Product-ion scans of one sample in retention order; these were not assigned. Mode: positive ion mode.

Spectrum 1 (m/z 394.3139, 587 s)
166.9880 (5), 167.0037 (4), 169.9860 (4), 180.1427 (4), 191.1778 (10), 199.9638 (8), 201.1633 (8), 205.1970 (5), 211.2065 (4), 212.2016 (7), 215.1805 (4), 215.9587 (4), 217.1567 (4), 226.2197 (8), 268.3006 (10), 275.2747 (9), 293.2831 (8), 294.2921 (4), 310.3118 (31), 311.3093 (6), 392.2962 (7), 392.3897 (100)

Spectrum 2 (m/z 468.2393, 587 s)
174.0990 (3), 175.0230 (9), 175.1122 (5), 189.1276 (91), 190.1313 (15), 191.1348 (3), 203.1420 (5), 231.1743 (3), 246.1957 (5), 271.0587 (4), 300.0513 (13), 301.0573 (5), 301.1552 (6), 302.2084 (3), 332.1850 (4), 347.2851 (4), 356.1130 (17), 412.1768 (100), 412.8070 (4), 413.1783 (26), 414.1775 (9), 468.2377 (7)

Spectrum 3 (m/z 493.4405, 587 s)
175.1493 (26), 176.0533 (14), 189.1452 (20), 189.1672 (14), 208.0277 (23), 215.1790 (16), 217.1934 (16), 230.0062 (15), 243.2134 (22), 251.0622 (18), 258.0370 (13), 266.1652 (16), 281.1879 (14), 293.2248 (14), 295.2050 (19), 326.1981 (14), 367.3262 (17), 410.3041 (23), 411.2935 (13), 490.3662 (100), 491.3635 (73), 493.4433 (30)

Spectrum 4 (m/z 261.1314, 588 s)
168.0867 (10), 184.0984 (8), 184.1145 (8), 193.1805 (13), 225.1212 (14), 244.1660 (14), 261.1307 (100)

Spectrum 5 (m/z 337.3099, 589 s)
193.1625 (3), 200.2005 (3), 206.0928 (2), 221.2270 (4), 224.1302 (5), 245.2369 (3), 256.2634 (100), 257.2705 (16), 273.0970 (2), 293.1831 (3), 297.3255 (2), 337.3114 (2)

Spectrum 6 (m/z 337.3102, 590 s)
186.1845 (3), 199.0639 (3), 213.0397 (3), 245.2388 (2), 256.2631 (100), 257.2645 (23), 278.1880 (2), 296.3267 (5), 335.2391 (3)

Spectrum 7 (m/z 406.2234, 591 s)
167.9954 (23), 169.9980 (4), 191.0910 (5), 194.0027 (3), 203.1785 (9), 227.1815 (3), 245.1132 (4), 249.1280 (5), 261.2191 (5), 263.2370 (3), 267.1572 (3), 268.0663 (4), 322.2169 (26), 323.2205 (4), 326.3491 (3), 351.2295 (9), 360.3459 (3), 374.3131 (3), 379.2616 (3), 383.1063 (4), 404.2931 (100), 406.2222 (24)

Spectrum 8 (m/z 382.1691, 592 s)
165.9769 (3), 166.9861 (6), 199.9662 (100), 200.9684 (9), 201.9626 (11), 298.3096 (64), 299.3137 (18), 300.3190 (2), 380.3909 (8)

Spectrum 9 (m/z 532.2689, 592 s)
175.0417 (11), 197.0974 (33), 233.1925 (14), 239.1444 (52), 251.0522 (43), 258.2233 (13), 260.0199 (13), 267.0587 (12), 310.2261 (13), 316.0826 (48), 317.0807 (11), 318.0796 (22), 336.3352 (12), 343.1361 (13), 362.3404 (28), 421.1492 (18), 476.1644 (13), 476.2063 (47), 477.2146 (17), 517.3447 (17), 529.2826 (12), 532.2684 (100)

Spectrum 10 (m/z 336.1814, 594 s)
167.9935 (59), 169.0019 (9), 169.9993 (4), 219.8721 (3), 224.2315 (4), 249.1010 (4), 255.8692 (5), 256.2643 (100), 257.2331 (7), 257.2653 (9), 279.0854 (3), 334.2254 (3), 334.2620 (8), 336.1822 (18)

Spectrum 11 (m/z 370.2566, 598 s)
176.0472 (2), 177.0575 (4), 190.0682 (4), 199.9690 (6), 202.0692 (4), 216.0807 (5), 218.1022 (7), 230.1042 (6), 246.0204 (3), 246.1306 (5), 258.1286 (5), 260.1461 (6), 272.1487 (6), 274.1684 (3), 284.3019 (4), 285.2972 (13), 286.1649 (4), 300.1818 (3), 312.3217 (4), 314.1979 (5), 328.2124 (4), 370.2565 (100)

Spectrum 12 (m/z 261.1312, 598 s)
174.0395 (8), 183.0870 (5), 184.0947 (16), 202.1239 (4), 217.9947 (13), 232.1485 (19), 247.1284 (13), 261.1296 (100)

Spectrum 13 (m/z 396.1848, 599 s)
165.9828 (3), 166.9830 (5), 167.9830 (3), 199.9660 (100), 200.9666 (8), 201.9606 (10), 394.3480 (66)

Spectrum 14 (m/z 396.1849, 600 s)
165.9775 (6), 166.9853 (7), 199.9652 (100), 200.9686 (10), 201.9611 (10), 394.3462 (24)

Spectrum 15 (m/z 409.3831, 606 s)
175.1487 (19), 187.1484 (14), 188.1518 (16), 189.1640 (55), 201.1659 (21), 203.1799 (16), 215.1753 (26), 216.1858 (14), 217.1962 (24), 229.1924 (31), 231.2099 (17), 243.2090 (14), 246.2303 (15), 247.2414 (21), 257.2219 (17), 269.2323 (14), 282.2752 (45), 327.3012 (15), 339.2988 (27), 367.3340 (20), 407.3378 (15), 409.3779 (100)

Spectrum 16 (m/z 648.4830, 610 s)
190.1249 (23), 211.2082 (10), 245.1181 (22), 263.1258 (12), 286.1427 (78), 287.1487 (14), 304.1589 (25), 322.1661 (20), 333.2424 (12), 350.1576 (17), 351.1599 (9), 360.2209 (14), 378.2284 (67), 379.2312 (18), 406.2197 (27), 407.2424 (9), 424.2339 (10), 462.2888 (9), 509.4514 (100), 510.4587 (32), 536.3589 (12), 646.2639 (24)

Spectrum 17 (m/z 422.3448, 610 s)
167.9892 (100), 168.9978 (28), 171.9990 (47), 175.1431 (22), 214.1318 (38), 254.2415 (30), 269.1410 (28), 269.2220 (21), 274.2751 (30), 280.2680 (16), 283.1626 (22), 311.2701 (20), 311.3075 (34), 340.2585 (37), 364.2747 (24), 367.2271 (17), 368.2511 (18), 388.3693 (37), 389.3776 (23), 420.2899 (24), 420.3634 (33), 420.4285 (31)

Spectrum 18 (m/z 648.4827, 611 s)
190.1222 (19), 191.1264 (11), 199.1139 (15), 226.1214 (15), 233.1180 (12), 265.2748 (12), 286.1440 (76), 287.1455 (27), 304.1504 (24), 322.1671 (33), 350.1581 (47), 378.2257 (24), 434.2859 (34), 462.2868 (18), 490.3532 (29), 491.3492 (18), 509.4542 (100), 510.4591 (50), 645.4726 (16), 646.2477 (14), 646.5365 (12), 648.4860 (12)

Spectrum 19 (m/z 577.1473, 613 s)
173.0941 (5), 187.1124 (33), 187.1480 (4), 188.1151 (4), 201.1630 (7), 215.1769 (6), 243.1751 (25), 244.1739 (8), 251.0463 (5), 261.1349 (7), 282.2704 (4), 354.0984 (24), 377.1848 (4), 382.1652 (8), 394.4060 (4), 396.1415 (5), 410.1615 (100), 411.1680 (16), 412.1590 (11), 574.5375 (4), 575.3936 (4), 577.1481 (5)

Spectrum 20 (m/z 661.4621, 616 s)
183.0784 (21), 187.0741 (53), 205.1933 (18), 213.1657 (31), 215.0450 (60), 223.0746 (25), 223.1129 (26), 225.0929 (58), 227.1049 (34), 235.1119 (18), 239.1021 (18), 251.1117 (100), 253.1414 (19), 265.1167 (22), 285.2427 (27), 305.1549 (27), 319.1687 (91), 335.1339 (18), 429.2808 (25), 497.2645 (26), 521.4568 (98), 523.4728 (44)

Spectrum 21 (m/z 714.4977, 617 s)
194.0429 (52), 201.0545 (44), 219.2158 (31), 239.2359 (23), 251.1058 (24), 252.1090 (29), 254.0685 (100), 264.1464 (23), 299.2557 (55), 300.2640 (42), 346.2562 (40), 417.3096 (22), 425.2557 (29), 535.4670 (41), 538.4110 (82), 539.4234 (51), 571.4803 (24), 572.4094 (77), 573.4154 (50), 575.5118 (23), 712.1719 (22), 712.5280 (26)

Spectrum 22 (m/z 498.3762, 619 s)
205.1036 (3), 207.1176 (100), 208.1215 (17), 223.1137 (2), 239.0868 (3), 241.1021 (14), 242.1115 (2), 310.3260 (2), 412.3788 (2)

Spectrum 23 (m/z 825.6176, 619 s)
242.1523 (7), 260.1636 (7), 288.1646 (13), 290.1743 (6), 299.2547 (6), 306.1714 (25), 307.1715 (8), 314.1363 (6), 316.1497 (11), 332.1482 (13), 334.1652 (100), 335.1681 (28), 350.1634 (7), 352.1747 (95), 353.1746 (15), 370.1877 (7), 465.3039 (6), 482.3096 (6), 535.4734 (10), 770.5541 (6), 822.5267 (15), 823.5372 (12)

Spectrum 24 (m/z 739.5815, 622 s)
216.1434 (5), 234.1476 (3), 244.1345 (9), 245.1346 (3), 251.1065 (2), 262.1441 (11), 269.1018 (4), 272.1363 (4), 280.1539 (14), 288.1262 (8), 290.1392 (23), 306.1342 (14), 307.1330 (3), 308.1486 (100), 309.1519 (15), 310.1534 (4), 326.1599 (2), 327.1559 (3), 599.4995 (5), 682.4932 (2), 736.5158 (2), 737.4680 (10)

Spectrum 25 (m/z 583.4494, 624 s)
191.0106 (100), 192.0123 (7), 209.0234 (5), 217.1946 (5), 219.1043 (6), 225.2265 (11), 247.0746 (94), 248.0762 (19), 265.0817 (9), 303.1385 (6), 312.2913 (20), 326.3053 (20), 345.2086 (5), 361.2206 (6), 398.1510 (7), 454.2869 (5), 500.3248 (5), 528.3940 (5), 538.4955 (5), 555.3948 (5), 564.3317 (6), 581.3337 (5)

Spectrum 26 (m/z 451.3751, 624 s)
182.1634 (12), 187.0479 (12), 187.0826 (20), 227.0934 (9), 238.1512 (9), 253.1938 (9), 259.2366 (6), 283.2562 (11), 303.3138 (7), 313.2967 (23), 314.2990 (9), 323.2215 (13), 371.1701 (19), 432.3874 (10), 448.4297 (14), 448.4869 (9), 449.1355 (13), 449.2603 (11), 449.3280 (9), 449.3972 (22), 451.3791 (100)

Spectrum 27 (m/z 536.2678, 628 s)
194.0073 (2), 225.1308 (7), 226.1366 (2), 243.1733 (3), 251.0470 (3), 261.2164 (4), 278.2014 (2), 282.2771 (3), 282.3060 (2), 295.2077 (100), 296.2152 (15), 297.2158 (4), 313.2224 (7), 369.2825 (11), 370.2869 (4), 389.2053 (2)

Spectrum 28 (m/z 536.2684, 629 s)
183.1177 (3), 197.1390 (4), 200.1397 (3), 211.1494 (2), 225.1311 (9), 225.1718 (2), 239.1472 (7), 251.0479 (6), 257.2253 (2), 261.2241 (6), 267.2103 (4), 277.1984 (3), 279.2326 (3), 295.2085 (100), 296.2111 (24), 297.2126 (2), 313.2202 (10), 314.2188 (3), 369.2813 (15), 370.2852 (3), 451.4066 (2), 534.5166 (3)

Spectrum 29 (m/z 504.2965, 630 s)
167.9933 (100), 168.0666 (8), 168.9945 (22), 169.9895 (10), 181.1575 (13), 189.1651 (15), 203.1764 (8), 215.1777 (8), 217.2019 (7), 224.1024 (8), 237.1599 (8), 245.2254 (27), 251.0412 (7), 263.2369 (35), 265.2575 (10), 284.2942 (20), 285.2933 (8), 311.3058 (7), 334.3113 (7), 414.3713 (13), 474.2896 (10), 502.4322 (10)

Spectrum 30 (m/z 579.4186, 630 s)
183.0842 (16), 187.0817 (20), 209.0946 (9), 223.1115 (21), 225.0928 (48), 227.1094 (17), 233.0930 (9), 239.1082 (15), 251.0497 (15), 251.1069 (45), 274.1444 (12), 293.1487 (15), 310.3300 (9), 327.0778 (100), 328.0804 (25), 329.0901 (10), 377.1903 (9), 453.2194 (56), 454.2206 (20), 576.5610 (10), 577.4472 (18), 579.4261 (14)

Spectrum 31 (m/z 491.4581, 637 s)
183.1119 (2), 203.1764 (2), 236.1082 (3), 241.0608 (2), 250.1206 (2), 262.1222 (4), 263.1242 (4), 264.1487 (4), 274.1191 (3), 275.1249 (3), 284.2950 (100), 285.2981 (21), 318.8038 (2), 343.8419 (2), 363.7924 (3), 366.3733 (89), 367.3769 (28), 472.3547 (36), 473.3581 (26), 474.3653 (3), 488.4284 (4), 491.4539 (2)

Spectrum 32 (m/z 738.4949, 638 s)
197.1349 (5), 309.1461 (6), 313.2835 (5), 319.2598 (5), 353.2121 (11), 363.2676 (5), 368.3549 (12), 395.3815 (9), 468.3542 (6), 549.5090 (10), 551.5018 (9), 571.3601 (5), 609.4550 (100), 609.6781 (5), 610.4497 (33), 611.4611 (15), 688.4265 (5), 734.4743 (5), 735.4574 (13), 736.4662 (9), 736.5969 (5), 738.4855 (9)

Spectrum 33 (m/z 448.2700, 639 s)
167.9921 (100), 178.1735 (21), 205.1911 (12), 210.1854 (28), 246.0851 (17), 269.1657 (11), 271.1253 (15), 279.7115 (8), 281.1278 (20), 287.1562 (7), 302.3011 (27), 329.2704 (12), 344.3481 (15), 347.1930 (12), 354.3940 (8), 365.3889 (14), 389.1638 (15), 405.2517 (11), 445.3132 (13), 446.2630 (16), 446.4283 (16), 448.2726 (98)

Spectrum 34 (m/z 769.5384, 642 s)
174.0585 (13), 184.0424 (21), 195.0065 (39), 202.0477 (16), 215.1658 (11), 217.0644 (31), 219.0448 (100), 220.0439 (15), 259.0731 (15), 265.0673 (15), 307.2636 (11), 339.1448 (15), 382.2725 (17), 424.2836 (10), 426.2575 (11), 438.2688 (19), 535.4658 (15), 577.5184 (37), 578.5204 (10), 708.4584 (21), 709.4610 (12), 751.6441 (12)

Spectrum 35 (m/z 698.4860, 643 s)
202.0552 (15), 204.1457 (12), 207.2234 (15), 284.2672 (15), 289.1566 (12), 293.1858 (15), 311.2754 (16), 335.1276 (11), 370.2464 (11), 401.2044 (12), 405.3750 (17), 474.3067 (19), 502.4016 (17), 530.3746 (20), 535.4757 (100), 536.4775 (39), 557.4491 (82), 558.4598 (49), 561.4821 (20), 655.4449 (32), 656.4504 (15), 678.6189 (14)

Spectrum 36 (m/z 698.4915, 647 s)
222.1486 (17), 299.2585 (21), 355.0714 (42), 359.0307 (22), 401.2206 (19), 511.2559 (29), 529.2497 (16), 535.4736 (100), 536.4706 (54), 545.4758 (17), 557.4492 (90), 558.4643 (37), 561.4283 (16), 567.3223 (78), 568.3308 (44), 577.5087 (18), 623.3787 (19), 645.3684 (38), 646.3779 (25), 655.4329 (56), 656.4273 (43), 696.5474 (23)

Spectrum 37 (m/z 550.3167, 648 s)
167.9933 (52), 191.1757 (21), 193.0121 (90), 194.0143 (39), 195.0145 (25), 201.1593 (15), 215.0473 (32), 234.0770 (17), 235.1956 (17), 237.1959 (20), 245.1093 (16), 251.0418 (20), 299.3475 (16), 305.1393 (100), 306.1483 (31), 364.3628 (22), 462.9840 (26), 473.2999 (15), 493.2796 (16), 534.2596 (16), 545.9713 (27), 547.5137 (36)

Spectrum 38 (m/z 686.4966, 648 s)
174.0583 (6), 202.0554 (36), 203.0507 (5), 215.0444 (4), 299.2590 (7), 357.2487 (6), 358.2471 (4), 401.2085 (19), 402.2064 (4), 405.1221 (3), 523.4709 (100), 524.4688 (23), 525.4769 (7), 535.4745 (5), 545.4529 (78), 546.4578 (27), 547.4609 (5), 557.2740 (3), 575.3880 (4), 643.4286 (30), 644.4293 (12), 670.4096 (7)

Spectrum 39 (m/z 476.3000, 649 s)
167.9923 (100), 168.9947 (8), 169.9893 (23), 177.1606 (13), 187.1454 (16), 213.1663 (12), 215.1760 (10), 235.0955 (9), 240.2264 (10), 259.2559 (9), 285.2689 (16), 299.2386 (11), 327.3058 (8), 349.2854 (10), 385.2207 (10), 393.3118 (15), 400.2286 (15), 427.2762 (8), 449.1984 (8), 473.4081 (11), 474.4790 (8), 476.2983 (26)

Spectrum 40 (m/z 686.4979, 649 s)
202.0526 (39), 203.0523 (5), 220.0715 (6), 225.2249 (6), 299.2578 (9), 300.2604 (7), 357.2460 (6), 401.2055 (17), 419.2233 (8), 439.1978 (8), 521.4529 (5), 523.4724 (100), 524.4741 (35), 535.4682 (12), 545.4528 (79), 546.4542 (27), 547.4722 (9), 643.4246 (50), 644.4381 (19), 645.4272 (6), 669.4049 (10), 670.4354 (5)

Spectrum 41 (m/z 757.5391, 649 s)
174.0582 (13), 177.0372 (7), 184.0430 (27), 184.0729 (12), 187.0715 (13), 217.0634 (29), 218.0639 (5), 219.0438 (100), 220.0437 (11), 259.0787 (5), 297.2939 (5), 313.2752 (5), 357.2612 (7), 370.2744 (23), 371.2717 (12), 412.2933 (18), 440.2818 (19), 441.2802 (4), 523.4678 (5), 537.4897 (10), 712.3746 (4), 757.5368 (10)

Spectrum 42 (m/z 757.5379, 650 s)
174.0578 (6), 184.0437 (16), 184.0745 (13), 187.0716 (6), 200.0430 (4), 202.0523 (8), 217.0651 (17), 218.0641 (4), 219.0440 (100), 220.0431 (10), 221.0419 (4), 259.0779 (8), 370.2791 (10), 371.2763 (7), 412.2869 (19), 426.2711 (4), 440.2855 (15), 441.2807 (6), 458.2898 (5), 537.4874 (4), 615.5251 (5), 713.3939 (4)

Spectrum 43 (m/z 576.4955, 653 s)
241.1851 (1), 247.1394 (1), 251.0583 (1), 251.1700 (1), 312.2929 (4), 313.2869 (1), 321.2727 (1), 334.2727 (15), 335.2722 (3), 338.1322 (1), 348.2892 (1), 383.3116 (1), 390.1515 (1), 433.2454 (1), 478.3894 (1), 494.3038 (1), 509.0214 (1), 558.4709 (1), 574.5083 (1), 576.4948 (100)

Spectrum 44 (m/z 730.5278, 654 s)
177.0567 (43), 213.0486 (44), 254.0699 (91), 269.1228 (43), 282.2927 (56), 296.1633 (44), 299.2666 (52), 303.0964 (70), 304.1188 (41), 314.1550 (42), 327.2843 (48), 342.2730 (44), 359.2653 (56), 360.2627 (44), 416.2582 (51), 551.5031 (100), 552.5324 (40), 561.4570 (79), 565.3414 (54), 591.3616 (75), 669.4036 (88), 670.4078 (59)

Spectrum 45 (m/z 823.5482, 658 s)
209.0547 (3), 271.0422 (6), 272.0420 (3), 305.1434 (3), 305.2463 (11), 306.2520 (5), 307.2637 (17), 307.3086 (3), 308.2685 (8), 336.1433 (2), 429.2928 (3), 553.2887 (5), 581.3334 (5), 718.4978 (9), 719.5050 (3), 736.5223 (7), 737.5200 (3), 804.4685 (4), 805.5444 (3), 820.5966 (3), 820.7162 (3), 823.5500 (100)

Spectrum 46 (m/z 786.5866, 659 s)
184.0738 (7), 191.1449 (3), 219.0403 (3), 226.0767 (2), 241.0412 (2), 246.1529 (4), 257.1062 (3), 276.0598 (3), 336.1448 (4), 369.2256 (4), 449.2926 (2), 501.4158 (2), 568.4548 (2), 674.4532 (8), 705.4702 (2), 720.4640 (3), 751.5891 (2), 783.5751 (10), 784.1829 (2), 784.4716 (3), 784.5717 (30), 786.5842 (100)

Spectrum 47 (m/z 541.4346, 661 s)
177.1587 (14), 189.1766 (14), 190.1659 (14), 195.1138 (14), 245.2261 (16), 259.2412 (21), 261.1216 (65), 262.1232 (15), 263.1694 (16), 279.1164 (18), 299.2583 (15), 355.0820 (16), 373.2584 (12), 399.2568 (13), 401.2760 (81), 402.2857 (21), 403.3059 (18), 454.4024 (17), 458.1457 (28), 488.3538 (18), 495.3549 (14), 541.4403 (100)

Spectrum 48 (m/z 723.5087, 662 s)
185.1355 (4), 192.1455 (4), 203.1773 (4), 216.0453 (4), 280.1931 (4), 299.2591 (5), 443.2043 (4), 560.4221 (3), 583.3466 (25), 584.3601 (13), 584.4644 (5), 669.5264 (3), 683.4141 (4), 688.5292 (3), 703.4691 (6), 719.5108 (4), 720.4500 (11), 720.5255 (3), 720.5961 (3), 721.4637 (5), 721.5690 (4), 723.5116 (100)

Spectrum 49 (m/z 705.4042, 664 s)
191.1397 (5), 215.0474 (4), 272.1183 (3), 287.1860 (3), 291.0992 (3), 299.0662 (5), 310.2960 (2), 355.0705 (5), 359.0223 (3), 422.3105 (3), 429.2825 (3), 454.2314 (3), 466.2310 (3), 559.2839 (3), 575.4531 (3), 580.3660 (3), 675.4471 (3), 685.4323 (5), 694.4861 (3), 702.4564 (4), 703.4614 (13), 705.4055 (100)

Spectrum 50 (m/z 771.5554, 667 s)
174.0592 (7), 184.0479 (31), 185.0457 (7), 187.0683 (9), 192.0709 (14), 217.0655 (28), 219.0426 (100), 220.0451 (11), 233.2274 (5), 259.0800 (8), 294.1307 (7), 312.1487 (6), 384.3002 (11), 385.2949 (13), 426.3002 (12), 440.2805 (7), 454.2969 (7), 472.2905 (5), 768.5244 (9), 768.6086 (6), 769.0254 (10), 769.6038 (6)

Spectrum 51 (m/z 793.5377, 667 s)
177.1654 (3), 209.0567 (6), 234.1847 (2), 241.0283 (8), 243.0233 (4), 259.2478 (2), 263.1871 (2), 341.2101 (2), 523.2909 (10), 524.2807 (3), 525.3177 (3), 537.2977 (2), 537.4785 (2), 538.2941 (3), 551.3062 (4), 552.3239 (3), 736.5164 (2), 737.5155 (2), 790.5977 (4), 791.4761 (2), 791.5747 (12), 793.5363 (100)

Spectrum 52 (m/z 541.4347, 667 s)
221.1060 (2), 223.0745 (3), 261.1263 (22), 262.1302 (4), 387.2742 (3), 401.2768 (100), 402.2820 (18), 403.2811 (5), 454.4104 (4), 541.4337 (82)

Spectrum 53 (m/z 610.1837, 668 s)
221.0848 (11), 239.0929 (20), 267.0012 (17), 268.9754 (8), 281.0534 (13), 285.0097 (44), 286.0101 (19), 287.0032 (8), 299.0608 (57), 300.0618 (24), 303.0217 (13), 326.9676 (12), 344.9758 (10), 355.0701 (100), 356.0708 (28), 357.0663 (23), 359.0250 (7), 374.0792 (7), 400.9860 (14), 415.0367 (22), 418.9938 (30), 419.9913 (12)

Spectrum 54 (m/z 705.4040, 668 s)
190.1236 (3), 237.2190 (2), 245.1185 (2), 276.1586 (4), 286.1443 (4), 304.1594 (4), 322.1665 (9), 323.1610 (2), 350.1597 (2), 434.2886 (6), 435.2914 (2), 462.2874 (2), 463.2853 (1), 480.2332 (2), 480.2936 (2), 546.4299 (1), 574.4122 (2), 580.3651 (1), 685.4237 (4), 702.4572 (2), 703.5077 (2), 705.4040 (100)

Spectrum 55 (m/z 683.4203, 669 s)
327.0783 (41), 353.0949 (47), 354.1007 (17), 401.2021 (13), 432.1433 (15), 453.2177 (65), 454.2209 (23), 455.2222 (13), 479.2375 (100), 480.2376 (35), 523.4698 (70), 545.4550 (89), 546.4541 (20), 557.2755 (68), 558.2903 (20), 579.3633 (100), 580.3613 (38), 581.3603 (14), 605.3736 (64), 606.3766 (19), 607.3842 (28), 683.4186 (43)

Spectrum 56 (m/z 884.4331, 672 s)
237.0234 (13), 279.0784 (16), 283.2646 (47), 284.2633 (11), 303.0972 (16), 305.2473 (21), 306.2494 (14), 353.0997 (80), 459.1307 (11), 464.4035 (12), 531.2432 (20), 533.1378 (25), 534.1322 (11), 550.4582 (17), 582.4260 (17), 609.2716 (70), 610.2771 (22), 617.2278 (22), 618.2510 (19), 717.4508 (100), 718.4421 (24), 719.4467 (19)

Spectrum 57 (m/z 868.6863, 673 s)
307.2636 (100), 308.2655 (20), 309.2693 (3), 592.2567 (2), 593.2746 (10), 594.2776 (5)

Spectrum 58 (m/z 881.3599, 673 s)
171.9726 (16), 213.0165 (21), 216.9121 (23), 255.0674 (14), 268.9067 (11), 279.0778 (11), 301.0053 (13), 303.1006 (23), 309.2830 (13), 353.0980 (100), 354.1012 (28), 375.0256 (17), 422.3440 (10), 431.0275 (10), 459.1203 (17), 460.1228 (13), 533.1349 (36), 543.2046 (30), 617.2346 (26), 717.4437 (29), 823.8293 (10), 879.6315 (20)

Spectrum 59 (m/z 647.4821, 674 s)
182.1102 (18), 185.0950 (12), 187.0737 (79), 189.1612 (14), 193.1108 (15), 197.1001 (21), 209.0981 (16), 224.0814 (15), 225.0928 (100), 227.1066 (41), 243.2171 (12), 251.1079 (63), 252.1125 (16), 255.2109 (15), 256.2267 (17), 318.1570 (12), 319.1639 (18), 321.1914 (12), 454.9193 (12), 590.5007 (17), 645.5100 (15), 645.5427 (18)

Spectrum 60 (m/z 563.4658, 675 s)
175.0207 (17), 231.0859 (56), 249.0868 (11), 299.2650 (16), 308.1661 (10), 326.3049 (8), 331.1292 (5), 354.3831 (7), 401.2339 (10), 409.3053 (12), 460.4323 (12), 479.3781 (12), 481.4143 (15), 481.4706 (13), 483.3410 (10), 494.9604 (5), 525.4865 (9), 526.4492 (9), 561.3154 (20), 561.3776 (11), 561.5053 (23), 563.4708 (100)

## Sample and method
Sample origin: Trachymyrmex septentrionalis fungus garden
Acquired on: maXis
Study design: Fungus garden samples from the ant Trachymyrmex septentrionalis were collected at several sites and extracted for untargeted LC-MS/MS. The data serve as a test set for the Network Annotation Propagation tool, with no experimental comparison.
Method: C18 reversed phase, ESI, maXis Q-TOF
Material: fungus garden
Extract: dichloromethane/methanol
Project: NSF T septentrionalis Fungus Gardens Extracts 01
